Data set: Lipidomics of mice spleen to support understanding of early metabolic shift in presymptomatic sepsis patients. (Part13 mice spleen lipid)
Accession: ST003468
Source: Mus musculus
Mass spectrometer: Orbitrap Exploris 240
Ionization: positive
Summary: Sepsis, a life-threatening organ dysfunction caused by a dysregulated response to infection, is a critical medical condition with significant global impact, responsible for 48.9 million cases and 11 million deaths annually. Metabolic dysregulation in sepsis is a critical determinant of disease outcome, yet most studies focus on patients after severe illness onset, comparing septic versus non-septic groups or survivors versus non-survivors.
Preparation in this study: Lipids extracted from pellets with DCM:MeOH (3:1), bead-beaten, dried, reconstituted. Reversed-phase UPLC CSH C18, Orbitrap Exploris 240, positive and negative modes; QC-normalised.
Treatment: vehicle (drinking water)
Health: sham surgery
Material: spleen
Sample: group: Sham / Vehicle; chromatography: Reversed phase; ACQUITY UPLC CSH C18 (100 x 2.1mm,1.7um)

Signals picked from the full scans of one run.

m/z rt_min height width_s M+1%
1066.992 13.45 3.2e5 5 -
1078.599 13.45 3.1e5 5 -
1067.193 13.45 2.7e5 5 -
872.649 13.45 2.7e5 9 -
892.164 13.45 2.6e5 6 129
1328.981 13.45 2.5e5 4 -
1134.787 13.46 4.5e5 3 63
1090.009 13.46 4.2e5 4 -
901.673 13.46 2.9e5 4 -
622.614 13.46 2.5e5 13 -
850.272 13.47 4.6e5 7 -
691.507 13.47 3.5e5 3 -
792.306 13.47 2.8e5 5 -
1078.398 13.47 2.8e5 6 -
670.577 13.48 7.2e5 4 45
675.533 13.48 6.6e5 4 -
792.165 13.48 3.4e5 3 -
921.187 13.48 3.3e5 3 -
602.548 13.48 2.7e5 3 -
800.599 13.48 2.5e5 4 -
892.000 13.48 2.4e5 3 -
931.026 13.48 2.3e5 4 -
1101.616 13.48 2.2e5 3 -
369.429 13.48 2.2e5 7 -
767.432 13.48 2.2e5 4 -
1005.166 13.49 2.4e6 4 93
989.189 13.49 2.3e6 4 -
967.213 13.49 1.8e6 4 85
1162.283 13.49 8.8e5 11 -
1175.283 13.49 6.3e5 5 -
1084.345 13.49 5.9e5 3 108
1011.251 13.49 5.4e5 3 -
1141.202 13.49 5.2e5 3 83
877.159 13.49 5.0e5 3 65
1025.262 13.49 4.5e5 5 -
580.567 13.49 4.4e5 3 -
1166.282 13.49 3.9e5 5 -
1156.185 13.49 3.8e5 5 100
1174.286 13.49 3.6e5 5 -
1102.016 13.49 3.2e5 5 -
1136.642 13.49 3.2e5 3 -
1088.343 13.49 2.8e5 4 -
1113.223 13.49 2.8e5 4 -
1124.834 13.49 2.6e5 4 -
1125.032 13.49 2.3e5 3 -
1176.292 13.50 9.4e5 12 97
1118.223 13.50 8.5e5 5 96
718.611 13.50 5.2e5 7 37
704.559 13.50 4.8e5 4 42
1010.249 13.50 4.6e5 3 -
1140.210 13.50 3.8e5 3 -
1122.220 13.50 3.8e5 5 -
802.249 13.50 2.7e5 3 -
684.203 13.50 2.7e5 11 -
1373.014 13.50 2.6e5 4 -
1148.452 13.50 2.4e5 5 -
1159.657 13.50 2.1e5 4 -
558.422 13.50 2.1e5 7 -
850.669 13.51 2.5e6 7 56
849.272 13.51 6.7e5 7 -
1148.250 13.51 4.1e5 3 -
950.203 13.51 4.1e5 4 -
1155.181 13.51 3.1e5 6 -
1136.440 13.51 2.7e5 3 -
548.504 13.52 1.6e6 6 38
862.287 13.52 1.3e6 3 -
863.289 13.52 1.2e6 3 74
1000.291 13.52 8.2e5 5 -
1286.272 13.52 5.5e5 5 81
1284.276 13.52 3.7e5 9 109
1342.335 13.52 3.0e5 6 -
1002.287 13.52 2.9e5 13 -
228.105 13.52 2.6e5 12 -
512.416 13.52 2.3e5 12 -
817.193 13.53 1.7e6 4 70
980.332 13.53 1.7e6 3 98
945.199 13.53 9.4e5 3 -
998.290 13.53 9.3e5 5 -
946.200 13.53 9.3e5 3 -
947.199 13.53 9.2e5 3 55
930.224 13.53 6.0e5 3 -
929.223 13.53 5.8e5 3 -
569.433 13.53 5.4e5 4 28
739.552 13.53 4.4e5 22 -
1446.162 13.53 3.1e5 4 131
468.389 13.53 2.8e5 12 -
1297.341 13.53 2.5e5 3 99
1388.193 13.55 7.8e5 3 74
752.559 13.55 7.2e5 5 -
1387.193 13.55 5.3e5 3 -
288.922 13.55 4.2e5 18 -
951.287 13.55 3.3e5 4 -
950.285 13.55 2.8e5 3 -
576.535 13.55 2.7e5 3 -
283.175 13.55 2.5e5 10 -
528.411 13.55 2.5e5 11 -
223.064 13.55 2.4e5 8 -
556.442 13.55 2.2e5 9 -
1059.256 13.56 1.4e6 6 93
1058.256 13.56 1.2e6 7 -
